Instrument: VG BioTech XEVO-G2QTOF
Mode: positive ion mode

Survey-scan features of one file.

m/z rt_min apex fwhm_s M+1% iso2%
179.064 11.15 2.9e2 1 - -
375.215 11.15 3.7e2 1 - -
794.268 11.15 3.4e2 3 - -
187.129 11.15 2.7e2 1 - -
531.382 11.15 3.5e2 1 - -
338.342 11.15 3.4e2 1 - -
570.470 11.16 4.6e2 1 - -
439.375 11.16 3.2e2 1 - -
659.522 11.16 3.2e2 1 31 -
371.258 11.16 5.0e2 1 - -
795.251 11.16 3.3e2 1 23 -
483.401 11.16 3.0e2 1 - -
217.108 11.16 2.7e2 2 - -
592.398 11.16 3.5e2 2 - -
703.529 11.16 3.3e2 1 - -
460.315 11.16 2.8e2 2 - -
504.340 11.16 3.6e2 2 - -
187.125 11.16 2.9e2 2 - -
488.359 11.16 3.7e2 1 - -
333.299 11.16 5.7e2 1 - -
315.252 11.16 3.5e2 1 - -
355.283 11.17 6.8e2 3 - -
723.466 11.17 6.7e2 5 - -
614.497 11.17 5.0e2 1 - -
593.384 11.17 2.9e2 1 - -
444.344 11.17 3.6e2 1 - -
249.203 11.17 3.4e2 1 - -
287.165 11.17 3.2e2 2 - -
723.452 11.17 4.0e2 1 - -
229.140 11.17 2.9e2 1 - -
151.097 11.17 2.7e2 1 - -
399.319 11.17 3.5e2 1 - -
375.219 11.18 3.5e2 2 - -
702.528 11.18 3.4e2 1 - -
659.512 11.18 3.0e2 2 - -
371.255 11.18 4.3e2 1 - -
616.398 11.18 3.0e2 0 - -
149.026 11.18 3.1e2 2 - -
130.159 11.18 2.9e2 3 - -
615.397 11.19 5.5e2 1 46 -
1240.528 11.19 4.2e2 2 - -
174.131 11.19 4.1e2 1 - -
527.427 11.19 3.0e2 2 - -
548.370 11.19 3.8e2 1 - -
724.482 11.19 3.0e2 0 - -
643.254 11.19 4.6e2 3 - -
1244.562 11.19 3.5e2 1 58 -
1257.536 11.19 3.3e2 1 80 -
669.270 11.19 4.7e2 1 - -
665.257 11.19 5.7e2 1 39 -
487.363 11.19 4.6e2 1 - -
421.357 11.19 3.0e2 0 - -
338.342 11.19 3.0e2 1 - -
661.228 11.20 4.1e2 2 - -
670.256 11.20 3.5e2 1 - -
615.493 11.20 2.8e2 1 - -
146.980 11.20 4.7e2 2 - -
149.022 11.20 3.6e2 1 - -
661.219 11.20 3.6e2 2 - -
377.339 11.20 3.5e2 1 - -
637.267 11.20 3.4e2 1 - -
592.389 11.20 3.0e2 4 - -
644.248 11.20 3.0e2 1 - -
793.252 11.21 3.7e2 1 59 -
483.409 11.21 2.9e2 1 - -
1243.554 11.21 4.6e2 0 - -
1280.476 11.21 3.2e2 1 - -
548.363 11.21 2.8e2 3 - -
354.288 11.21 3.3e2 3 - -
531.387 11.21 3.1e2 4 - -
256.265 11.21 4.9e2 0 - -
669.296 11.21 3.5e2 1 - -
487.369 11.21 3.2e2 2 - -
359.241 11.21 2.8e2 1 - -
242.286 11.22 3.3e2 2 - -
623.293 11.22 4.6e2 2 - -
130.160 11.22 3.5e2 3 - -
416.283 11.22 3.0e2 1 40 -
355.281 11.22 4.7e2 3 - -
400.314 11.22 2.8e2 0 - -
355.286 11.23 3.2e2 2 - -
487.358 11.23 4.6e2 3 - -
171.149 11.25 5.9e2 3 - -
229.141 11.25 4.0e2 2 - -
284.294 11.25 3.3e2 2 - -
245.118 11.25 4.9e2 2 - -
215.131 11.25 5.2e2 1 - -
375.212 11.26 6.7e2 2 - -
723.469 11.26 4.3e2 2 55 26
104.108 11.26 3.1e2 2 - -
147.932 11.26 2.9e2 1 - -
229.147 11.26 3.5e2 2 - -
372.260 11.26 3.4e2 1 - -
282.222 11.26 3.1e2 3 - -
102.092 11.26 2.8e2 3 - -
622.288 11.26 3.4e2 2 - -
660.227 11.26 3.3e2 3 - -
559.097 11.26 6.6e2 1 - -
537.159 11.26 4.2e2 1 - -
538.171 11.26 4.0e2 1 - -
